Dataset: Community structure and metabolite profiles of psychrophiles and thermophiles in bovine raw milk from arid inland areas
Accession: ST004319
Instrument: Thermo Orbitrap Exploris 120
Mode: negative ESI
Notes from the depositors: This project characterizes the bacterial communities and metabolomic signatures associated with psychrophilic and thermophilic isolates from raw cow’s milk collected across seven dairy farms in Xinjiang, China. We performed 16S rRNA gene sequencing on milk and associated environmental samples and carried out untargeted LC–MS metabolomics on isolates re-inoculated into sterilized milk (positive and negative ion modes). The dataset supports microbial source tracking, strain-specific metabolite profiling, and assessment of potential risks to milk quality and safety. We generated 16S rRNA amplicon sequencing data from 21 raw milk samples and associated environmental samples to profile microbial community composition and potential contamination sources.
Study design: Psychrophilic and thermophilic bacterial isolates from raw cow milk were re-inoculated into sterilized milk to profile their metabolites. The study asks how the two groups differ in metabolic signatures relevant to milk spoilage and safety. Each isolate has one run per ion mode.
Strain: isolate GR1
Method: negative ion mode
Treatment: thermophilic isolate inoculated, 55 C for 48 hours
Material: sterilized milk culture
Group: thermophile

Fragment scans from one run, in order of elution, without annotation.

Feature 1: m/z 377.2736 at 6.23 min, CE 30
MZ:
51.5522 193.6660
Abundance:
95.9 100.0

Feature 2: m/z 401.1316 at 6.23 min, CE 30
MZ:
251.0244 269.0345 270.0348
Abundance:
5.9 100.0 7.3

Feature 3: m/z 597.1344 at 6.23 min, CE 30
MZ:
249.7727 307.0381 551.3066 552.3135
Abundance:
30.6 46.1 100.0 87.0

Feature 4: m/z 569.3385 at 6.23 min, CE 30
MZ:
180.8902 391.2352 391.3019 392.2359 505.3234 523.3328
Abundance:
2.6 100.0 2.9 9.0 2.3 5.5

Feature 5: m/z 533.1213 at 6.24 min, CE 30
MZ:
61.9887 201.0414 211.2258 245.8337 274.8820 283.2631 401.0423 423.3148 443.0845 468.3682 469.2156
Abundance:
29.0 100.0 12.8 14.5 12.8 18.7 36.1 12.3 19.5 12.9 73.6

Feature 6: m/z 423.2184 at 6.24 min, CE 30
MZ:
81.9294 272.0691 287.0941 298.1594 326.1540 408.1990 423.2221
Abundance:
4.6 25.6 17.6 5.6 5.1 10.7 100.0

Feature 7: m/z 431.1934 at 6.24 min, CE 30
MZ:
131.0387 162.9161 176.8891 177.9031 178.9111 211.0636 279.8622 309.2239 331.2053 413.1842 431.1936
Abundance:
4.9 13.1 5.3 8.1 24.4 4.8 5.4 4.8 5.1 12.7 100.0

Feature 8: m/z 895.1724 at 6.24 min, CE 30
MZ:
143.0309 151.9545 489.0543 509.0628 529.0681 549.0738 569.0803 589.0873 609.0937 629.1002 649.1025 763.2137
Abundance:
32.3 33.1 65.2 59.8 90.2 62.5 85.5 55.6 100.0 88.5 53.5 39.6

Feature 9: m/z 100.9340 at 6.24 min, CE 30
MZ:
73.0297 100.9339
Abundance:
1.3 100.0

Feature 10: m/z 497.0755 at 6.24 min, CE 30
MZ:
152.8640 219.9716 299.9524 461.0985 462.0976
Abundance:
11.2 9.2 8.6 100.0 11.2

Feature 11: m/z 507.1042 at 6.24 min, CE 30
MZ:
56.9178 329.0032 347.0125 461.0995 462.0984
Abundance:
3.1 7.9 6.2 100.0 19.9

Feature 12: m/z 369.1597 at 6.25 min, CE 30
MZ:
118.9931 168.9901 323.1555 323.3325
Abundance:
17.4 100.0 46.5 54.3

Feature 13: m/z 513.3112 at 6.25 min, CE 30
MZ:
57.0357 83.9433 96.9604 513.3119
Abundance:
4.3 0.8 2.5 100.0

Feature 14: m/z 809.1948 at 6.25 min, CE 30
MZ:
100.9342 116.9285 279.2342 283.2614 331.2632 463.0956 483.1010 503.1112 563.1278 569.8782 577.9142 583.1318 603.1526 605.1095 739.4148
Abundance:
42.1 19.3 32.1 22.2 29.1 29.4 24.4 26.4 33.7 16.6 17.5 100.0 26.8 19.9 16.4

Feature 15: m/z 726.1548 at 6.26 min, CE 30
MZ:
78.9593 116.9291 140.0128 152.9966 173.0461 201.0412 277.2177 279.2335 280.2381 281.2501 283.2656 309.2818 311.2958 383.3560 426.3989 438.3987 461.0120 462.0140 464.3097 503.0542 504.0522 552.4438 556.9930 557.9979 600.0535 646.4838 672.0872 680.6187
Abundance:
24.5 15.7 5.7 18.6 15.9 8.9 7.6 100.0 6.4 51.7 7.7 21.1 21.7 14.6 7.0 8.4 10.5 7.2 7.6 9.0 9.9 14.0 7.4 16.8 11.2 20.9 16.0 55.4

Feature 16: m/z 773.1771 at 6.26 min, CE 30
MZ:
111.0150 116.9291 168.0436 178.8849 196.8958 281.2492 282.2534 283.2644 309.2821 407.0685 423.8504 427.0767 447.0861 467.0895 487.0995 507.1035 547.1077 567.1209 587.1245 641.0006
Abundance:
4.7 11.2 10.1 9.1 8.1 100.0 14.9 35.0 12.1 6.7 4.3 9.9 7.9 11.6 11.0 6.1 9.1 19.2 5.5 10.5

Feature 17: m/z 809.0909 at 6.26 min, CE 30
MZ:
100.9343 230.1584 255.2336 256.2373 279.2321 281.2504 283.2657 305.8564 331.2648 463.0992 486.4816 503.1036 523.1120 563.1320 583.1333 603.1411 636.8578
Abundance:
83.2 21.1 42.4 27.1 30.0 27.1 29.3 20.7 31.4 29.1 26.9 34.1 26.4 43.0 100.0 24.5 21.8

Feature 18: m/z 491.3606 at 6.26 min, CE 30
MZ:
433.2644 434.2654
Abundance:
100.0 12.7

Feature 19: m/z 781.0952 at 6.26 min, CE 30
MZ:
99.9259 116.9288 117.9293 241.0121 244.9111 255.2340 290.1852 331.2675 333.2814 433.8608
Abundance:
4.8 100.0 4.9 3.2 2.3 3.1 2.8 4.6 3.0 2.2

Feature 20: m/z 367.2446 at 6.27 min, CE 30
MZ:
68.0449 224.7746
Abundance:
94.3 100.0

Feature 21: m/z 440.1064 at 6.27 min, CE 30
MZ:
93.1176 269.0363 284.0155
Abundance:
32.5 100.0 31.1

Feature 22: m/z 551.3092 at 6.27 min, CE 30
MZ:
61.9886 116.9288 393.1962 493.2316 494.2325 511.2416 551.3096
Abundance:
0.5 0.6 0.6 11.9 2.1 1.6 100.0

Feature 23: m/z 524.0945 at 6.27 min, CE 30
MZ:
61.9886 203.8543 243.1771 364.9772 391.2352 392.2369 436.8389 469.2086 499.4134
Abundance:
78.8 4.6 4.1 4.7 100.0 32.9 5.2 5.5 4.7

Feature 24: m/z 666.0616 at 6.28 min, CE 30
MZ:
74.0028 74.0084 103.9078 213.9674 274.8815 367.2993 388.9680 453.1623 620.0676 636.0665 666.0615
Abundance:
1.0 4.7 0.5 0.6 0.7 1.2 0.6 0.6 1.4 1.7 100.0

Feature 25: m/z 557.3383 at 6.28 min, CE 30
MZ:
60.4889 61.9277 69.4290 75.3058 96.9604 97.7863 102.4507 557.3380
Abundance:
1.3 4.2 1.2 1.3 1.6 1.2 1.1 100.0

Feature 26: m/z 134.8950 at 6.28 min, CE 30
MZ:
134.0480 134.8682 134.8951 134.9165 134.9221 134.9397
Abundance:
0.5 3.4 100.0 0.6 0.7 0.5

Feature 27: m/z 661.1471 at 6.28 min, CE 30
MZ:
75.0081 103.0404 116.9287 241.2186 247.1141 289.0295 331.0378 351.0403 415.0830 435.0877 511.1698 589.3574
Abundance:
34.3 58.0 33.1 43.1 34.0 40.9 70.2 33.3 33.2 30.3 100.0 29.3

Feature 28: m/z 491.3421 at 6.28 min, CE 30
MZ:
433.2643 434.2661
Abundance:
100.0 14.0

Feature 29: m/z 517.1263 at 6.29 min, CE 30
MZ:
121.9629 149.0326 246.1537 279.1980 340.8627 347.0131 384.1227 385.1227 471.2155
Abundance:
47.0 50.3 44.3 51.3 49.5 100.0 68.4 67.0 54.2

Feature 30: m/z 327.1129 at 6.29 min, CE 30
MZ:
62.2252 93.9821 99.4264 172.8625 182.7591 210.6254
Abundance:
96.3 74.1 99.6 91.9 100.0 82.0

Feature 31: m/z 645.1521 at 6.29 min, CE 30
MZ:
73.0956 120.1165 255.2353 313.7571 319.0569 339.0633 359.0714 379.0770 399.0825 400.0920 409.2052 419.0911 439.0965 459.1056 479.1075 512.1697 513.1631 627.5234
Abundance:
9.9 11.1 13.4 10.2 22.4 38.2 34.3 59.4 100.0 10.7 14.3 84.4 47.9 35.3 80.5 25.5 18.8 55.0

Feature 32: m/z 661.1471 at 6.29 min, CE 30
MZ:
170.9155 227.1995 241.2184 255.2331 266.1870 331.0367 476.1028 496.1095 511.1745 542.5167
Abundance:
31.3 37.4 47.9 50.8 34.1 54.7 61.1 40.6 100.0 35.1

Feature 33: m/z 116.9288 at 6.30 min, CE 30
MZ:
99.9261 116.9289
Abundance:
2.2 100.0

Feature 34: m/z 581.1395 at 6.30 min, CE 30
MZ:
116.9290 145.8555 400.9209 426.4828 485.3200
Abundance:
100.0 80.0 67.6 72.6 85.4

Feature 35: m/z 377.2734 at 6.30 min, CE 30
MZ:
107.9466 113.1524 129.8562 295.0865 334.8889
Abundance:
83.7 78.0 89.0 82.7 100.0

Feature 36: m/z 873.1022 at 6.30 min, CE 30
MZ:
100.9340 116.9290 144.9242 146.1794 168.0434 281.2484 367.3590 527.1217 547.1170 607.1358 627.1407 647.1439 707.6790 812.6796 813.6694 860.1382
Abundance:
100.0 11.2 27.2 5.9 13.5 13.7 15.4 6.6 7.9 10.5 26.9 9.0 7.9 21.1 17.3 7.6

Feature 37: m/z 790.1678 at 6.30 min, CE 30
MZ:
116.9291 255.2345 281.2497 282.2546 283.2639 382.3023 487.1456
Abundance:
68.9 54.2 100.0 26.4 43.7 21.3 22.4

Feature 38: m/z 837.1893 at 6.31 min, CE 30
MZ:
168.0411 283.2647 355.3427 451.0797 471.0776 491.0892 511.0997 531.1034 551.1096 571.1165 591.1220 611.1274 631.1384 786.6600
Abundance:
23.3 28.8 25.8 44.7 43.0 74.5 100.0 83.5 56.7 46.6 37.0 77.8 48.5 37.2

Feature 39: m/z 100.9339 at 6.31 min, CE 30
MZ:
73.0298 100.9339
Abundance:
1.1 100.0

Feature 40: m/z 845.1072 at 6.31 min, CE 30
MZ:
99.9263 116.9289 117.9292 152.9964 168.0435 182.2186 279.2349 283.2632 303.2319 339.3249 569.5656 784.6414 785.4697 785.6568 795.6506
Abundance:
5.1 100.0 4.2 2.3 12.1 2.1 6.3 2.1 2.8 2.5 2.1 4.3 2.3 56.7 3.1

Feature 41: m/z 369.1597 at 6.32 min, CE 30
MZ:
168.9899 190.9798 209.0669 247.8076 263.1474 323.1558 323.3333
Abundance:
100.0 16.7 24.1 21.6 18.1 65.2 48.0

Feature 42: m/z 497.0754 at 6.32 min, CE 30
MZ:
78.0815 101.0949 150.0915 287.9279 461.0984 462.0970
Abundance:
11.9 10.8 13.1 11.9 100.0 17.6

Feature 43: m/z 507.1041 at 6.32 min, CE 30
MZ:
307.8142 329.0005 384.7310 390.2097 390.7700 461.0158 461.0991 462.1007
Abundance:
3.1 5.9 3.4 2.9 2.9 3.2 100.0 15.1

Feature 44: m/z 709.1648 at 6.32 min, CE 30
MZ:
116.9291 175.8119 274.8811 343.0577 363.0626 383.0683 388.9689 389.9724 390.9669 403.0760 423.0825 424.3527 443.0898 444.0992 463.0956 464.1010 483.1025 503.1120 523.1158 524.1151 541.2545 543.1235 583.2997
Abundance:
5.2 6.1 7.7 16.2 20.9 56.0 27.1 8.2 15.7 71.2 66.9 19.5 100.0 12.5 94.0 11.4 39.6 35.9 87.5 6.7 15.1 22.8 9.5

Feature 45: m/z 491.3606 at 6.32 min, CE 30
MZ:
60.7309 63.4901 80.6026 92.7773 102.4369 120.8043 426.6072 433.2641 434.2658 435.2650
Abundance:
4.9 3.9 3.4 3.6 3.4 3.8 3.7 50.3 100.0 14.6

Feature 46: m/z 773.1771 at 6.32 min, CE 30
MZ:
116.9291 168.0441 178.8844 196.8958 281.2108 281.2495 282.2538 283.2646 284.2678 309.2810 367.0563 387.0621 407.0689 427.0762 447.0819 448.0907 467.0887 468.0923 487.0957 488.1030 507.1024 508.1059 527.1085 547.1161 567.1223 568.1294 587.1315 640.9975
Abundance:
10.4 9.6 5.3 12.7 7.0 100.0 10.9 33.9 6.3 7.9 12.4 21.8 30.4 49.0 47.1 5.2 45.0 6.3 60.9 6.5 41.9 5.7 30.5 20.6 78.8 6.8 33.5 9.0

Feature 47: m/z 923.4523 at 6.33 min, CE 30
MZ:
227.1196 245.1302 246.1333 262.1570 303.2337 361.2257 392.1989 393.2025 409.2253 410.2283 491.2680 492.2710 508.2932 509.2974 607.3622 608.3673 638.3387 639.3406 640.3432 655.3629 656.3665 657.3688 658.3719 884.4745 885.4764 886.4793 887.4821
Abundance:
3.0 10.2 3.4 3.8 4.3 3.8 8.2 5.4 5.5 3.3 5.6 4.7 3.3 2.7 4.6 5.3 9.0 11.6 3.4 18.8 27.1 8.5 2.8 30.0 100.0 35.7 21.2

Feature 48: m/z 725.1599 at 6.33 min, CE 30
MZ:
99.8649 103.0409 215.9847 279.2331 281.2511 370.7524 375.0425 520.1064 539.1080 680.6199
Abundance:
38.1 41.7 39.7 100.0 43.1 36.7 42.7 56.3 56.8 59.7

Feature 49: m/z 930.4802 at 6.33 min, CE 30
MZ:
99.9263 116.9289 117.9295 141.0661 227.1212 245.1309 262.1585 361.2262 392.2000 409.2253 491.2667 508.2955 539.2679 607.3677 630.0228 638.3377 655.3623 656.3711 768.1044 800.7125 884.4747 885.4736
Abundance:
4.4 80.9 7.1 2.3 2.6 9.1 2.6 6.7 9.0 7.0 8.2 5.4 4.9 7.7 2.4 15.5 34.8 8.6 2.3 2.5 100.0 25.5

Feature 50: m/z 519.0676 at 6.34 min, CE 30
MZ:
63.0772 74.0480 116.9292 151.8280 220.8121 341.0755 443.9932
Abundance:
50.1 50.0 88.3 52.5 52.9 100.0 51.3

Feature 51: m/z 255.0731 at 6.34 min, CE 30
MZ:
52.8406 66.0537 80.8613 83.7203 150.5387 160.0470 179.4457 182.7047 192.5909
Abundance:
90.2 82.5 86.7 100.0 80.6 88.6 92.8 98.9 95.8
